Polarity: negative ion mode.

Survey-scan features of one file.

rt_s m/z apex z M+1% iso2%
318 242.857 3.1e1 - - -
318 188.880 2.3e1 - - -
319 202.887 3.0e1 - - -
319 250.934 3.0e1 - - -
319 220.824 2.7e1 - - -
320 246.848 2.4e1 - - -
320 145.890 1.8e1 - - -
321 143.893 2.8e1 - - -
321 247.929 2.1e1 - - -
322 142.889 2.2e1 - - -
322 450.665 1.8e1 - - -
323 363.699 2.5e1 - - -
323 401.789 1.9e1 - - -
325 496.713 1.6e1 - - -
327 827.092 2.0e1 - - -
327 320.755 1.9e1 - - -
327 102.962 1.3e1 - - -
328 246.923 2.7e1 - - -
328 429.786 2.6e1 - - -
328 259.822 1.9e1 - - -
328 418.772 1.8e1 - - -
329 340.841 2.6e1 - - -
329 243.848 1.9e1 - - -
329 146.925 1.4e1 - - -
329 528.683 1.1e1 - - -
329 115.916 1.0e1 - - -
330 310.778 3.7e1 - - -
330 244.854 3.0e1 - - -
330 217.814 1.4e1 - - -
331 301.775 3.6e1 - - -
331 312.777 2.2e1 - - -
331 204.880 1.3e1 - - -
332 361.703 2.2e1 - - -
332 342.849 1.7e1 - - -
332 455.668 1.0e1 - - -
333 270.858 2.0e1 - - -
333 214.825 1.3e1 - - -
334 296.789 2.7e1 - - -
334 148.895 2.1e1 - - -
334 599.608 1.6e1 - - -
335 438.670 1.8e1 - - -
335 192.883 1.6e1 - - -
336 248.933 3.0e1 - - -
336 242.858 2.7e1 - - -
336 236.860 1.8e1 - - -
337 488.762 1.1e1 - - -
338 186.881 1.5e1 - - -
338 556.605 1.3e1 - - -
339 365.716 2.8e1 - - -
339 360.708 2.4e1 - - -
339 506.618 1.5e1 - - -
339 115.913 1.4e1 - - -
340 248.928 3.0e1 - - -
340 340.848 1.9e1 - - -
340 401.701 1.2e1 - - -
341 202.885 2.6e1 - - -
341 140.894 2.6e1 - - -
341 206.863 1.1e1 - - -
342 471.167 3.6e1 - - -
342 496.722 2.8e1 - - -
342 200.887 1.1e1 - - -
343 143.894 2.2e1 - - -
343 188.881 1.9e1 - - -
343 324.730 1.1e1 - - -
344 558.621 1.2e1 - - -
345 299.781 3.3e1 - - -
345 238.860 2.3e1 - - -
345 218.822 2.3e1 - - -
345 448.651 2.2e1 - - -
345 392.813 1.7e1 - - -
345 453.673 1.5e1 - - -
345 380.694 1.4e1 - - -
345 216.817 1.4e1 - - -
346 142.892 2.4e1 - - -
346 375.689 1.2e1 - - -
346 180.937 1.0e1 - - -
346 581.566 9.9e0 - - -
347 242.853 2.3e1 - - -
347 102.929 1.9e1 - - -
348 219.823 1.6e1 - - -
348 586.581 1.4e1 - - -
348 315.760 1.0e1 - - -
349 248.931 3.2e1 - - -
349 166.885 2.0e1 - - -
349 457.780 1.6e1 - - -
349 232.811 9.5e0 - - -
350 390.787 2.1e1 - - -
350 174.861 1.1e1 - - -
352 296.783 2.9e1 - - -
352 429.789 2.6e1 - - -
352 247.925 2.1e1 - - -
352 163.884 1.7e1 - - -
353 362.708 2.5e1 - - -
354 116.923 2.6e1 - - -
354 148.898 2.2e1 - - -
354 358.719 1.9e1 - - -
354 184.886 1.8e1 - - -
355 190.882 2.7e1 - - -
355 270.854 2.5e1 - - -
358 664.906 3.7e1 - - -
